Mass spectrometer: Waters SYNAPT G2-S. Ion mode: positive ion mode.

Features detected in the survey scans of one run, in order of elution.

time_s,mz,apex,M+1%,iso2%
545,588.533,5.5e3,-,-
545,731.524,3.9e3,-,-
545,560.501,3.0e3,-,-
545,616.958,3.0e3,-,-
545,1097.796,2.7e3,-,-
545,629.510,2.6e3,-,-
545,590.485,2.5e3,-,-
545,719.947,2.4e3,-,-
547,719.523,9.6e3,-,-
547,749.537,3.7e3,-,-
547,561.450,3.5e3,-,-
547,708.515,2.9e3,-,-
547,325.272,2.2e3,-,-
547,297.241,2.2e3,-,-
547,273.167,2.1e3,-,-
550,690.536,4.7e3,70,-
550,656.543,4.2e3,-,-
550,677.472,3.6e3,-,-
550,687.201,2.5e3,-,-
550,623.888,2.2e3,-,-
552,662.503,2.9e3,-,-
552,426.218,2.6e3,-,-
552,632.396,2.4e3,-,-
552,470.332,2.1e3,-,-
554,643.526,1.5e4,44,-
554,703.547,9.2e3,44,-
554,617.511,6.5e3,-,-
554,676.519,3.5e3,-,-
554,605.512,3.0e3,-,-
554,548.613,2.9e3,-,-
556,659.505,1.2e4,48,-
556,591.495,5.7e3,-,-
556,740.568,3.4e3,-,-
556,709.498,2.9e3,-,-
556,799.558,2.6e3,-,-
556,608.473,2.5e3,-,-
556,732.538,2.4e3,-,-
558,693.563,4.7e3,69,-
558,309.204,2.9e3,-,-
560,503.306,2.7e3,-,-
